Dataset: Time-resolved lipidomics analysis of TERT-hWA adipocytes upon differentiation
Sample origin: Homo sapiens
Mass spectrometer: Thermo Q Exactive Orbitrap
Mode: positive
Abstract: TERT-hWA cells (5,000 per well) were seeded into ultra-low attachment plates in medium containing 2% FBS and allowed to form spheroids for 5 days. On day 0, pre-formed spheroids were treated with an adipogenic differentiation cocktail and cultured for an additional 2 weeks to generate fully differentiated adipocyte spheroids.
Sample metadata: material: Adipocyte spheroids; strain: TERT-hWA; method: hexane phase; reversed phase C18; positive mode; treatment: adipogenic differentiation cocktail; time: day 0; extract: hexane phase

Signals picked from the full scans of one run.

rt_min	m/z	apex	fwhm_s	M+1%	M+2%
2.19	298.274	2.9e4	46	-	-
2.19	374.327	2.6e4	68	-	-
2.19	268.199	2.0e4	11	-	-
2.23	368.280	1.9e5	14	-	-
2.23	261.243	1.6e5	19	15	-
2.23	340.249	1.2e5	14	-	-
2.23	389.112	8.6e4	30	-	-
2.23	278.269	8.6e4	25	-	-
2.23	374.290	8.1e4	11	-	-
2.23	267.160	5.1e4	38	-	-
2.23	253.216	4.6e4	54	-	-
2.23	411.094	4.3e4	24	-	-
2.23	388.270	3.9e4	27	-	-
2.23	283.226	3.7e4	121	-	-
2.23	297.083	3.5e4	11	-	-
2.23	271.227	3.5e4	116	-	-
2.23	406.139	2.8e4	19	-	-
2.28	394.317	2.2e5	16	23	-
2.28	353.194	1.9e5	11	-	-
2.28	258.279	1.3e5	22	-	-
2.28	422.348	1.1e5	22	-	-
2.28	432.197	7.8e4	11	-	-
2.28	369.168	6.9e4	11	-	-
2.28	376.285	6.9e4	14	-	-
2.28	353.209	3.4e4	11	-	-
2.28	271.191	3.2e4	11	-	-
2.28	542.427	2.9e4	11	-	-
2.28	300.278	2.3e4	38	-	-
2.33	269.248	1.9e5	25	17	-
2.33	314.306	1.8e5	22	18	-
2.33	507.370	8.0e4	11	-	-
2.33	350.291	7.5e4	19	-	-
2.33	325.237	5.9e4	14	-	-
2.33	529.383	5.6e4	11	-	-
2.33	279.196	4.4e4	19	-	-
2.33	390.249	2.9e4	38	-	-
2.33	294.879	2.8e4	134	-	-
2.33	498.401	2.6e4	19	-	-
2.33	368.810	2.6e4	100	-	-
2.33	319.225	2.3e4	43	-	-
2.33	544.757	1.9e4	30	-	-
2.37	378.322	1.2e5	22	22	-
2.37	420.260	1.1e5	11	-	-
2.37	485.357	8.4e4	11	53	-
2.37	362.866	4.8e4	150	-	-
2.37	420.812	3.2e4	161	-	-
2.37	336.852	2.9e4	108	-	-
2.37	308.207	2.5e4	62	-	-
2.37	355.246	2.3e4	11	-	-
2.37	268.155	1.9e4	22	-	-
2.42	530.406	1.1e5	16	32	-
2.42	463.343	9.9e4	16	-	-
2.42	429.319	8.5e4	16	-	-
2.42	294.866	8.3e4	217	-	-
2.42	318.264	8.0e4	14	-	-
2.42	348.826	7.5e4	459	-	-
2.42	407.337	4.2e4	11	-	-
2.42	350.306	3.1e4	54	-	-
2.42	454.375	2.6e4	22	-	-
2.42	406.245	2.4e4	67	-	-
2.42	332.244	2.1e4	11	-	-
2.46	441.332	1.1e5	14	39	-
2.46	378.286	1.0e5	16	-	-
2.46	864.626	6.1e4	11	-	-
2.46	507.331	4.3e4	11	-	-
2.46	406.317	3.1e4	11	-	-
2.46	410.348	2.6e4	19	-	-
2.46	488.799	2.6e4	86	-	-
2.46	457.278	2.4e4	35	-	-
2.46	296.863	2.4e4	132	-	-
2.46	261.110	1.9e4	33	-	-
2.51	584.438	1.1e5	14	-	-
2.51	323.222	8.0e4	16	-	-
2.51	463.303	6.0e4	19	-	-
2.51	385.293	4.8e4	14	-	-
2.51	290.135	2.2e4	41	-	-
2.56	398.233	2.2e5	8	-	-
2.56	287.222	2.0e5	27	-	-
2.56	397.295	1.5e5	16	24	-
2.56	309.204	1.3e5	16	-	-
2.56	419.317	1.3e5	16	49	-
2.56	419.277	9.4e4	16	-	-
2.56	820.600	8.4e4	14	-	-
2.56	341.267	6.3e4	19	-	-
2.56	293.248	6.0e4	33	-	-
2.56	305.211	5.8e4	13	-	-
2.56	327.382	4.6e4	171	-	-
2.56	368.316	4.4e4	19	-	-
2.56	366.322	2.9e4	25	-	-
2.56	273.224	2.8e4	19	-	-
2.56	273.139	2.3e4	43	-	-
2.60	776.574	1.4e5	16	51	-
2.60	308.222	1.4e5	8	-	-
2.60	540.412	1.4e5	14	-	-
2.60	311.221	7.3e4	13	-	-
2.60	291.232	5.6e4	16	-	-
2.60	353.268	5.4e4	25	-	-
2.60	348.275	3.6e4	27	-	-
2.60	396.312	3.5e4	11	-	-
2.60	320.244	2.6e4	22	-	-
